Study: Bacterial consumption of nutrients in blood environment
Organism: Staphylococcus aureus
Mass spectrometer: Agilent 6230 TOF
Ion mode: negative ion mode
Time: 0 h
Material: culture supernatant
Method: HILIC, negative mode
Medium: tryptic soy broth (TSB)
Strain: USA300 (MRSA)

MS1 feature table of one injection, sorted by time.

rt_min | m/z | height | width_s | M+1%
1.09 | 369.120 | 3.6e4 | 5 | -
1.09 | 179.033 | 2.1e4 | 6 | -
1.09 | 393.145 | 2.1e4 | 4 | -
1.09 | 201.801 | 2.0e4 | 12 | -
1.09 | 199.016 | 1.6e4 | 9 | -
1.11 | 188.033 | 5.3e4 | 5 | -
1.11 | 121.028 | 4.6e4 | 5 | -
1.11 | 222.051 | 4.6e4 | 4 | -
1.11 | 151.038 | 4.5e4 | 5 | -
1.11 | 186.075 | 4.3e4 | 4 | -
1.11 | 321.119 | 4.1e4 | 4 | -
1.11 | 252.050 | 3.8e4 | 8 | -
1.11 | 637.145 | 3.7e4 | 5 | -
1.11 | 204.061 | 3.5e4 | 5 | -
1.11 | 296.078 | 3.4e4 | 4 | -
1.11 | 171.063 | 2.4e4 | 6 | -
1.11 | 399.130 | 1.9e4 | 6 | -
1.11 | 406.165 | 1.7e4 | 4 | -
1.11 | 242.099 | 1.7e4 | 4 | -
1.11 | 358.080 | 1.6e4 | 8 | -
1.13 | 220.029 | 4.5e4 | 6 | -
1.13 | 339.091 | 2.8e4 | 4 | -
1.13 | 401.149 | 2.3e4 | 4 | -
1.13 | 466.164 | 1.9e4 | 6 | -
1.13 | 365.204 | 1.8e4 | 5 | -
1.13 | 100.003 | 1.7e4 | 4 | -
1.13 | 552.196 | 1.7e4 | 6 | -
1.13 | 309.106 | 1.6e4 | 7 | -
1.13 | 474.190 | 1.4e4 | 6 | -
1.13 | 291.054 | 1.3e4 | 11 | -
1.13 | 378.918 | 8.0e3 | 33 | -
1.13 | 494.160 | 8.0e3 | 8 | -
1.14 | 250.063 | 4.7e4 | 4 | -
1.14 | 169.041 | 4.1e4 | 4 | -
1.14 | 464.163 | 3.6e4 | 4 | -
1.14 | 210.991 | 3.1e4 | 15 | -
1.14 | 338.087 | 2.8e4 | 6 | -
1.14 | 291.997 | 2.7e4 | 10 | -
1.14 | 213.009 | 2.6e4 | 17 | -
1.14 | 597.153 | 2.0e4 | 4 | -
1.14 | 436.164 | 1.6e4 | 4 | -
1.14 | 532.195 | 1.5e4 | 7 | -
1.14 | 404.140 | 1.5e4 | 5 | -
1.14 | 446.159 | 1.4e4 | 7 | -
1.14 | 392.144 | 1.4e4 | 5 | -
1.14 | 508.175 | 1.4e4 | 5 | -
1.14 | 141.923 | 1.1e4 | 13 | -
1.14 | 461.153 | 1.0e4 | 6 | -
1.14 | 519.178 | 1.0e4 | 6 | -
1.14 | 533.185 | 9.4e3 | 4 | -
1.14 | 579.195 | 9.1e3 | 5 | -
1.16 | 491.153 | 4.8e4 | 4 | -
1.16 | 523.126 | 4.7e4 | 3 | -
1.16 | 481.149 | 4.6e4 | 5 | -
1.16 | 452.100 | 4.6e4 | 4 | -
1.16 | 142.992 | 4.5e4 | 6 | -
1.16 | 180.980 | 3.6e4 | 26 | -
1.16 | 348.096 | 3.5e4 | 9 | -
1.16 | 182.997 | 3.1e4 | 20 | -
1.16 | 397.046 | 3.0e4 | 4 | -
1.16 | 101.023 | 2.9e4 | 5 | -
1.16 | 261.031 | 2.3e4 | 4 | -
1.16 | 441.115 | 2.1e4 | 5 | -
1.16 | 161.008 | 2.0e4 | 6 | -
1.16 | 197.012 | 1.7e4 | 7 | -
1.16 | 553.194 | 1.5e4 | 6 | -
1.16 | 457.165 | 1.4e4 | 6 | -
1.16 | 433.143 | 1.2e4 | 6 | -
1.16 | 158.044 | 1.2e4 | 6 | -
1.16 | 247.048 | 1.2e4 | 7 | -
1.16 | 460.179 | 1.1e4 | 5 | -
1.18 | 313.056 | 5.6e4 | 5 | -
1.18 | 1024.005 | 5.1e4 | 4 | -
1.18 | 529.131 | 3.7e4 | 4 | -
1.18 | 617.229 | 3.4e4 | 6 | 41
1.18 | 518.193 | 1.9e4 | 7 | -
1.19 | 265.055 | 5.0e4 | 5 | -
1.19 | 202.104 | 4.6e4 | 4 | -
1.19 | 158.080 | 4.5e4 | 4 | -
1.19 | 240.079 | 3.9e4 | 4 | -
1.21 | 345.963 | 3.7e4 | 8 | -
1.21 | 172.096 | 3.2e4 | 4 | -
1.21 | 327.998 | 3.1e4 | 4 | -
1.21 | 197.017 | 2.6e4 | 4 | -
1.21 | 619.037 | 2.5e4 | 3 | -
1.21 | 57.035 | 1.3e4 | 10 | -
1.21 | 499.130 | 7.3e3 | 4 | -
1.23 | 806.213 | 3.0e4 | 3 | -
1.23 | 130.998 | 2.1e4 | 8 | -
1.24 | 855.254 | 2.8e4 | 5 | -
1.26 | 207.003 | 5.7e4 | 6 | -
1.26 | 672.236 | 4.4e4 | 4 | -
1.26 | 1010.026 | 3.0e4 | 8 | 28
1.26 | 246.062 | 2.4e4 | 24 | -
1.26 | 142.049 | 1.8e4 | 9 | -
1.26 | 173.090 | 1.4e4 | 7 | -
1.26 | 409.126 | 1.0e4 | 15 | -
1.26 | 1054.015 | 9.2e3 | 7 | -
1.26 | 531.194 | 8.9e3 | 5 | -
1.28 | 197.806 | 5.6e4 | 6 | -
1.28 | 213.015 | 5.5e4 | 7 | -
1.28 | 195.809 | 4.3e4 | 6 | -
1.28 | 375.140 | 3.7e4 | 10 | -
1.28 | 434.140 | 2.9e4 | 19 | -
1.28 | 138.860 | 2.2e4 | 5 | -
1.28 | 149.995 | 2.1e4 | 6 | -
1.28 | 215.013 | 1.9e4 | 8 | -
1.28 | 635.206 | 1.9e4 | 8 | 51
1.28 | 768.340 | 1.8e4 | 10 | 49
1.28 | 369.046 | 1.8e4 | 6 | -
1.28 | 222.017 | 1.7e4 | 10 | -
1.28 | 152.990 | 1.7e4 | 6 | -
1.28 | 153.029 | 1.5e4 | 6 | -
1.28 | 160.023 | 1.4e4 | 13 | -
1.28 | 202.069 | 1.4e4 | 7 | -
1.28 | 1053.871 | 1.4e4 | 5 | -
1.28 | 243.016 | 1.4e4 | 7 | -
1.28 | 183.036 | 1.3e4 | 10 | -
1.28 | 860.312 | 1.3e4 | 11 | -
1.28 | 219.010 | 1.1e4 | 6 | -
1.28 | 144.061 | 1.0e4 | 9 | -
1.28 | 290.056 | 9.4e3 | 7 | -
1.28 | 678.278 | 8.9e3 | 7 | -
1.28 | 292.074 | 8.8e3 | 6 | -
1.28 | 882.291 | 7.2e3 | 7 | -
1.29 | 185.043 | 4.7e4 | 7 | -
1.29 | 257.033 | 4.3e4 | 4 | -
1.29 | 169.021 | 4.0e4 | 7 | -
1.29 | 118.998 | 2.8e4 | 9 | -
1.29 | 142.992 | 2.2e4 | 4 | -
1.29 | 691.233 | 2.0e4 | 7 | 41
1.29 | 72.993 | 1.9e4 | 10 | -
1.29 | 220.077 | 1.8e4 | 6 | -
1.29 | 71.014 | 1.7e4 | 7 | -
1.29 | 75.008 | 1.6e4 | 7 | -
1.29 | 548.175 | 1.6e4 | 8 | 41
1.29 | 713.216 | 1.4e4 | 6 | -
1.29 | 329.016 | 1.4e4 | 6 | -
1.29 | 631.149 | 1.3e4 | 8 | -
1.29 | 196.036 | 1.3e4 | 15 | -
1.29 | 657.194 | 1.2e4 | 6 | -
1.29 | 562.190 | 1.1e4 | 7 | 51
1.29 | 116.033 | 1.1e4 | 7 | -
1.29 | 438.115 | 9.3e3 | 5 | -
1.29 | 130.953 | 9.0e3 | 9 | -
1.31 | 199.968 | 5.7e4 | 7 | -
1.31 | 231.037 | 4.2e4 | 5 | -
1.31 | 1107.046 | 3.0e4 | 9 | -
1.31 | 619.211 | 2.3e4 | 8 | 43
1.31 | 276.080 | 1.7e4 | 5 | -
1.31 | 617.111 | 1.3e4 | 5 | -
1.31 | 168.021 | 1.1e4 | 7 | -
1.31 | 245.069 | 9.1e3 | 5 | -
1.31 | 235.042 | 7.3e3 | 5 | -
1.33 | 189.950 | 2.3e4 | 8 | -
1.33 | 219.064 | 1.5e4 | 5 | -
1.33 | 490.166 | 9.5e3 | 9 | -
1.33 | 773.285 | 9.4e3 | 10 | -
1.33 | 916.342 | 9.3e3 | 9 | 65
1.33 | 802.309 | 7.5e3 | 9 | -
1.34 | 130.047 | 2.8e4 | 10 | -
1.34 | 262.086 | 2.8e4 | 4 | -
1.34 | 239.075 | 2.2e4 | 9 | -
1.34 | 306.078 | 2.1e4 | 6 | -
1.34 | 401.058 | 1.8e4 | 6 | -
1.34 | 205.044 | 1.5e4 | 5 | -
1.34 | 225.056 | 1.4e4 | 7 | -
1.34 | 651.190 | 1.0e4 | 6 | -
1.34 | 342.047 | 9.9e3 | 11 | -
1.34 | 633.247 | 8.6e3 | 9 | -
1.34 | 116.925 | 8.3e3 | 11 | -
1.34 | 441.116 | 7.7e3 | 7 | -
1.34 | 716.268 | 7.5e3 | 9 | -
1.34 | 844.317 | 6.6e3 | 7 | -
1.36 | 715.278 | 1.9e4 | 14 | -
1.36 | 249.072 | 1.5e4 | 4 | -
1.36 | 149.007 | 1.5e4 | 12 | -
1.36 | 206.062 | 1.4e4 | 9 | -
1.36 | 474.163 | 1.1e4 | 6 | -
1.36 | 502.188 | 7.9e3 | 7 | -
1.36 | 800.327 | 6.6e3 | 5 | -
1.38 | 774.329 | 5.2e4 | 12 | 48
1.38 | 163.024 | 3.6e4 | 13 | -
1.38 | 313.065 | 2.7e4 | 10 | -
1.38 | 280.093 | 2.1e4 | 10 | -
1.38 | 377.159 | 2.1e4 | 4 | -
1.38 | 733.287 | 1.9e4 | 14 | 46
1.38 | 460.161 | 1.3e4 | 13 | -
1.38 | 255.075 | 8.9e3 | 5 | -
1.38 | 352.093 | 8.2e3 | 10 | -
1.38 | 616.234 | 6.9e3 | 8 | -
1.38 | 796.305 | 6.8e3 | 6 | -
1.38 | 518.208 | 6.6e3 | 9 | -
1.39 | 392.127 | 3.5e4 | 9 | -
1.39 | 588.199 | 3.5e4 | 11 | -
1.39 | 501.196 | 3.0e4 | 12 | -
1.39 | 597.182 | 2.0e4 | 8 | -
1.39 | 364.139 | 1.7e4 | 6 | -
1.39 | 296.057 | 1.4e4 | 8 | -
1.39 | 525.164 | 1.3e4 | 9 | 44
1.39 | 464.160 | 1.0e4 | 13 | -
1.39 | 505.173 | 9.9e3 | 5 | -
1.39 | 535.181 | 8.3e3 | 5 | -
1.39 | 566.189 | 8.3e3 | 9 | -
1.39 | 703.261 | 7.8e3 | 9 | -
1.39 | 491.189 | 7.7e3 | 5 | -
1.39 | 556.227 | 7.4e3 | 8 | -
1.39 | 445.166 | 7.1e3 | 6 | -
1.41 | 485.179 | 1.4e4 | 4 | -
1.41 | 264.934 | 9.9e3 | 22 | -
1.41 | 872.311 | 8.3e3 | 8 | -
1.44 | 218.062 | 3.3e4 | 12 | -
1.44 | 218.095 | 1.9e4 | 6 | -
1.44 | 495.141 | 1.1e4 | 9 | -
1.44 | 334.116 | 1.1e4 | 8 | -
1.44 | 410.135 | 1.1e4 | 11 | -
1.44 | 329.080 | 9.4e3 | 10 | -
1.44 | 660.207 | 6.8e3 | 6 | -
1.46 | 383.060 | 3.8e4 | 7 | -
1.46 | 339.033 | 2.3e4 | 6 | -
1.46 | 383.115 | 2.1e4 | 13 | -
1.46 | 190.034 | 1.9e4 | 12 | -
1.48 | 571.496 | 1.7e4 | 6 | -
1.48 | 190.064 | 1.6e4 | 5 | -
1.49 | 204.049 | 5.6e4 | 19 | -
1.49 | 365.050 | 4.3e4 | 6 | -
1.49 | 153.030 | 4.2e4 | 5 | -
1.49 | 188.019 | 4.2e4 | 10 | -
1.49 | 234.053 | 3.8e4 | 9 | -
1.49 | 256.076 | 3.1e4 | 13 | -
1.49 | 281.040 | 2.2e4 | 5 | -
1.49 | 325.181 | 2.1e4 | 7 | -
1.49 | 281.087 | 1.9e4 | 5 | -
1.51 | 329.014 | 4.8e4 | 6 | -
1.51 | 479.160 | 4.8e4 | 5 | 37
1.51 | 247.060 | 3.5e4 | 5 | -
1.51 | 398.156 | 3.2e4 | 5 | -
1.51 | 653.219 | 2.8e4 | 5 | -
1.51 | 176.052 | 2.5e4 | 13 | -
1.51 | 331.010 | 2.3e4 | 4 | -
1.51 | 303.083 | 2.2e4 | 15 | -
1.51 | 232.048 | 2.0e4 | 7 | -
1.51 | 384.090 | 1.9e4 | 4 | -
1.51 | 170.044 | 1.8e4 | 6 | -
1.51 | 403.072 | 1.7e4 | 6 | -
1.51 | 450.142 | 1.6e4 | 7 | -
1.51 | 321.052 | 1.5e4 | 4 | -
1.51 | 425.156 | 1.5e4 | 5 | -
1.51 | 530.195 | 1.4e4 | 5 | -
1.53 | 535.190 | 5.1e4 | 7 | -
1.53 | 427.061 | 3.9e4 | 4 | -
1.53 | 299.080 | 3.6e4 | 11 | -
1.53 | 294.994 | 3.5e4 | 7 | -
1.53 | 408.137 | 3.3e4 | 6 | -
1.53 | 415.090 | 2.6e4 | 9 | -
1.53 | 132.029 | 2.6e4 | 6 | -
1.53 | 553.201 | 2.2e4 | 6 | -
1.53 | 435.150 | 1.7e4 | 10 | -
1.53 | 421.144 | 1.7e4 | 9 | -
1.53 | 305.084 | 1.5e4 | 9 | -
1.53 | 592.220 | 1.4e4 | 8 | -
1.53 | 466.159 | 1.3e4 | 9 | -
1.53 | 545.198 | 1.3e4 | 8 | -
1.53 | 201.965 | 1.2e4 | 5 | -
1.53 | 213.084 | 1.2e4 | 8 | -
1.53 | 378.020 | 1.1e4 | 5 | -
1.54 | 451.155 | 5.2e4 | 3 | -
1.54 | 194.996 | 3.4e4 | 5 | -
1.54 | 387.157 | 3.3e4 | 6 | -
1.54 | 79.957 | 3.3e4 | 10 | -
1.54 | 160.060 | 2.9e4 | 12 | -
1.54 | 446.170 | 2.8e4 | 6 | -
1.54 | 703.275 | 2.6e4 | 5 | -
1.54 | 207.994 | 2.3e4 | 6 | -
1.54 | 317.099 | 2.3e4 | 7 | -
1.54 | 229.043 | 2.1e4 | 5 | -
1.54 | 268.057 | 2.1e4 | 4 | -
1.54 | 733.290 | 2.0e4 | 14 | -
1.54 | 549.218 | 1.6e4 | 8 | -
1.54 | 380.118 | 1.2e4 | 9 | -
1.54 | 116.929 | 9.8e3 | 8 | -
1.56 | 136.989 | 5.5e4 | 8 | -
1.56 | 461.178 | 4.5e4 | 8 | -
1.56 | 262.060 | 4.1e4 | 15 | -
1.56 | 182.997 | 3.9e4 | 13 | -
1.56 | 393.139 | 3.9e4 | 7 | -
1.56 | 768.344 | 3.6e4 | 5 | -
1.56 | 381.136 | 3.5e4 | 10 | -
1.56 | 402.154 | 3.4e4 | 4 | -
1.56 | 669.314 | 3.0e4 | 4 | -
1.56 | 352.065 | 2.6e4 | 6 | -
1.56 | 507.170 | 2.3e4 | 10 | -
1.56 | 183.975 | 1.9e4 | 8 | -
1.56 | 151.007 | 1.9e4 | 5 | -
1.56 | 290.093 | 1.9e4 | 9 | -
1.56 | 173.009 | 1.7e4 | 14 | -
1.56 | 122.975 | 1.7e4 | 6 | -
1.56 | 546.194 | 1.4e4 | 5 | -
1.56 | 604.250 | 1.4e4 | 4 | -
1.56 | 403.140 | 1.3e4 | 11 | -
1.56 | 158.040 | 1.0e4 | 15 | -
1.58 | 163.059 | 5.5e4 | 8 | -
1.58 | 520.165 | 5.5e4 | 6 | -
1.58 | 441.199 | 5.5e4 | 4 | -
1.58 | 407.163 | 5.2e4 | 5 | -
1.58 | 536.207 | 5.0e4 | 4 | -
1.58 | 580.199 | 4.5e4 | 5 | -
1.58 | 566.184 | 4.5e4 | 6 | -
1.58 | 406.139 | 3.6e4 | 5 | -
1.58 | 475.186 | 3.4e4 | 11 | -
1.58 | 567.199 | 2.4e4 | 4 | -
1.58 | 430.099 | 2.3e4 | 6 | -
1.58 | 428.178 | 2.2e4 | 4 | -
1.58 | 185.992 | 2.2e4 | 8 | -
1.58 | 437.132 | 2.0e4 | 6 | -
1.58 | 493.170 | 1.5e4 | 8 | -
1.58 | 171.007 | 1.4e4 | 8 | -
1.58 | 510.182 | 1.2e4 | 8 | -
1.59 | 182.021 | 5.7e4 | 5 | -
1.59 | 285.071 | 4.0e4 | 8 | -
1.59 | 521.187 | 2.4e4 | 7 | -
1.59 | 539.270 | 1.9e4 | 4 | -
1.59 | 553.289 | 1.8e4 | 5 | -
1.59 | 403.065 | 1.4e4 | 6 | -
1.61 | 484.107 | 5.6e4 | 5 | -
1.61 | 455.031 | 3.4e4 | 4 | -
1.61 | 486.105 | 3.4e4 | 5 | -
1.61 | 288.977 | 2.7e4 | 10 | -
1.61 | 613.153 | 2.3e4 | 9 | -
1.61 | 384.099 | 1.8e4 | 6 | -
1.61 | 513.149 | 1.7e4 | 6 | -
1.61 | 196.033 | 1.7e4 | 7 | -
1.61 | 140.931 | 1.6e4 | 18 | -
1.61 | 137.970 | 1.6e4 | 15 | -
1.61 | 462.079 | 1.3e4 | 4 | -
1.61 | 640.216 | 1.2e4 | 5 | -
1.63 | 321.022 | 4.6e4 | 6 | -
1.63 | 571.133 | 4.0e4 | 7 | -
1.63 | 336.991 | 3.9e4 | 7 | -
1.63 | 551.152 | 3.3e4 | 5 | -
1.63 | 362.026 | 2.9e4 | 12 | -
1.63 | 449.134 | 2.6e4 | 4 | -
1.63 | 361.042 | 2.1e4 | 7 | -
1.63 | 450.150 | 2.0e4 | 5 | -
1.63 | 474.131 | 1.9e4 | 4 | -
1.63 | 574.125 | 1.9e4 | 4 | -
1.63 | 130.956 | 1.5e4 | 13 | -
1.63 | 450.053 | 1.1e4 | 6 | -
1.63 | 145.923 | 1.1e4 | 8 | -
1.63 | 271.008 | 1.0e4 | 7 | -
1.64 | 397.083 | 3.7e4 | 8 | -
1.64 | 448.037 | 3.5e4 | 5 | -
1.64 | 212.910 | 3.3e4 | 6 | -
1.64 | 137.891 | 2.6e4 | 15 | -
1.64 | 195.992 | 2.5e4 | 10 | -
1.64 | 630.816 | 1.8e4 | 4 | -
1.64 | 154.966 | 1.1e4 | 11 | -
1.66 | 555.177 | 4.5e4 | 10 | -
1.66 | 323.062 | 4.3e4 | 4 | -
1.66 | 178.840 | 3.9e4 | 7 | -
1.66 | 494.097 | 3.5e4 | 5 | -
1.66 | 234.975 | 3.3e4 | 4 | -
1.66 | 360.033 | 2.9e4 | 7 | -
1.66 | 225.085 | 2.8e4 | 7 | -
1.66 | 233.946 | 2.8e4 | 6 | -
1.66 | 314.904 | 2.3e4 | 7 | -
1.66 | 540.205 | 2.3e4 | 5 | -
1.66 | 707.263 | 2.3e4 | 5 | -
1.66 | 176.934 | 2.2e4 | 7 | -
1.66 | 159.964 | 2.0e4 | 8 | -
1.66 | 510.858 | 2.0e4 | 5 | -
1.66 | 658.167 | 1.9e4 | 6 | -
1.66 | 294.927 | 1.7e4 | 4 | -
1.66 | 180.838 | 1.6e4 | 5 | -
1.66 | 335.962 | 1.5e4 | 5 | -
1.66 | 532.840 | 1.5e4 | 6 | -
1.66 | 435.046 | 1.4e4 | 6 | -
1.66 | 1158.991 | 1.1e4 | 9 | -
1.66 | 669.205 | 1.1e4 | 4 | -
1.66 | 286.066 | 1.0e4 | 6 | -
1.66 | 624.225 | 9.7e3 | 5 | -
1.66 | 654.227 | 9.4e3 | 5 | -
1.66 | 216.928 | 7.6e3 | 5 | -
1.68 | 572.990 | 4.7e4 | 7 | -
1.68 | 573.105 | 3.4e4 | 6 | -
1.68 | 278.985 | 3.0e4 | 6 | -
1.68 | 363.104 | 2.6e4 | 6 | -
1.68 | 1057.885 | 2.0e4 | 14 | -
1.68 | 1017.972 | 1.8e4 | 9 | -
1.68 | 1056.923 | 1.6e4 | 9 | -
1.68 | 656.951 | 1.5e4 | 6 | -
1.68 | 670.968 | 1.4e4 | 4 | -
1.68 | 499.125 | 1.4e4 | 4 | -
1.68 | 790.927 | 1.2e4 | 5 | -
1.68 | 776.909 | 1.2e4 | 5 | -
1.68 | 393.119 | 1.0e4 | 4 | -
1.68 | 843.248 | 9.9e3 | 5 | -
1.68 | 252.905 | 8.3e3 | 5 | -
1.68 | 831.265 | 7.5e3 | 4 | -
1.69 | 456.113 | 5.0e4 | 8 | -
